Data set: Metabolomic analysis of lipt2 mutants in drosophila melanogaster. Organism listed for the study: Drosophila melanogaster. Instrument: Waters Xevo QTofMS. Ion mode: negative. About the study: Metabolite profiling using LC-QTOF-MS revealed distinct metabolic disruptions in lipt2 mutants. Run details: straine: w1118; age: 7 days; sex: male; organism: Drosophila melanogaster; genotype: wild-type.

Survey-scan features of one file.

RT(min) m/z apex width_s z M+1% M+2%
15.60 567.536 3.3e2 4 1 36 -
15.60 319.242 1.1e2 6 1 19 38
15.60 155.868 4.3e1 13 - - -
15.61 329.270 1.7e2 4 1 21 -
15.62 132.870 7.0e1 12 - - -
15.63 309.282 8.2e1 6 - - -
15.63 199.170 3.9e1 10 - - -
15.67 805.492 7.0e1 5 - - -
15.69 688.492 1.5e2 11 1 45 -
15.70 200.859 9.4e1 66 - - -
15.72 307.229 4.2e1 3 - - -
15.75 297.278 3.3e1 6 - - -
15.76 495.301 5.6e1 5 - - -
15.77 505.334 4.9e1 5 - - -
15.77 128.953 4.1e1 5 - - -
15.77 753.542 3.4e1 3 - - -
15.78 776.543 4.2e1 13 1 76 -
15.81 417.322 6.4e1 4 - - -
15.81 393.278 4.2e1 5 - - -
15.83 858.530 4.1e1 3 - - -
15.84 795.595 4.3e1 10 - - -
15.85 715.508 3.9e1 4 - - -
15.85 782.503 3.9e1 6 - - -
15.88 807.503 7.3e1 4 - - -
15.89 495.302 1.6e2 6 1 37 41
15.89 311.296 1.3e2 8 1 23 5
15.90 459.329 2.6e2 5 1 39 10
15.90 495.308 1.7e2 7 1 35 39
15.90 714.511 1.1e2 11 - - -
15.91 200.099 6.4e1 6 1 16 -
15.91 391.291 5.9e1 10 - - -
15.91 660.429 3.5e1 5 - - -
15.92 833.517 2.4e2 5 1 49 -
15.92 505.334 9.5e1 5 - - -
15.95 795.607 4.7e1 9 - - -
15.97 217.051 3.4e1 14 - - -
15.98 136.890 9.5e1 20 - - -
15.98 758.497 5.3e1 5 1 42 -
15.98 199.170 3.5e1 15 - - -
16.00 127.004 3.3e1 10 - - -
16.03 859.535 7.5e1 5 1 57 -
16.03 802.558 5.6e1 18 1 48 -
16.10 571.463 3.2e1 7 - - -
16.11 284.269 3.6e1 12 - - -
16.12 281.253 4.2e1 5 - - -
16.16 797.599 3.6e1 15 1 51 -
16.18 740.521 4.6e1 4 - - -
16.19 128.953 4.7e1 16 - - -
16.19 132.868 4.3e1 6 - - -
16.19 132.941 3.2e1 7 - - -
16.20 217.047 3.8e1 8 - - -
16.23 740.529 4.0e1 11 1 62 -
16.24 131.946 6.8e1 11 - - -
16.25 279.234 7.1e1 41 - - -
16.26 459.331 1.2e2 6 1 35 11
16.27 459.328 1.1e2 8 1 40 -
16.27 199.171 3.8e1 9 - - -
16.31 307.227 5.3e1 23 - - -
16.31 786.532 4.3e1 5 - - -
16.33 136.892 6.4e1 24 - - -
16.38 591.282 9.5e1 6 1 43 18
16.38 495.308 8.9e1 9 - - -
16.40 797.581 3.7e1 7 - - -
16.44 217.048 3.5e1 19 - - -
16.46 200.860 1.1e2 28 - - -
16.46 795.591 6.4e1 16 - - -
16.48 161.914 3.4e1 22 - - -
16.49 279.234 6.9e1 16 - - -
16.51 230.871 9.5e1 59 - - -
16.51 495.302 6.7e1 4 - - -
16.53 199.169 3.8e1 11 - - -
16.53 256.237 3.6e1 32 - - -
16.55 731.519 4.5e1 9 - - -
16.55 707.461 3.6e1 8 1 55 50
16.56 891.572 5.3e1 17 - - -
16.58 717.502 6.2e1 4 - - -
16.61 796.599 4.1e1 36 - - -
16.62 797.597 4.7e1 35 1 53 -
16.62 284.268 4.3e1 39 - - -
16.62 753.553 3.4e1 6 - - -
16.66 795.601 6.6e1 29 - - -
16.66 199.173 3.5e1 22 - - -
16.66 892.577 3.5e1 15 - - -
16.68 717.527 3.4e1 11 - - -
16.73 459.330 4.7e1 11 - - -
16.74 495.306 1.8e2 7 1 34 50
16.75 716.526 4.8e1 9 - - -
16.75 281.249 4.8e1 25 - - -
16.82 892.574 3.6e1 8 - - -
16.82 527.450 3.6e1 13 - - -
16.83 279.233 6.4e1 17 1 29 -
16.86 255.235 1.5e2 10 - - -
16.86 660.458 4.8e1 10 - - -
16.88 136.891 4.4e1 9 - - -
16.90 796.603 4.6e1 13 - - -
16.93 72.946 7.3e1 8 - - -
16.93 307.227 5.3e1 9 - - -
16.94 795.594 6.8e1 14 1 70 -
16.94 200.099 4.6e1 8 - - -
16.95 131.946 7.3e1 13 - - -
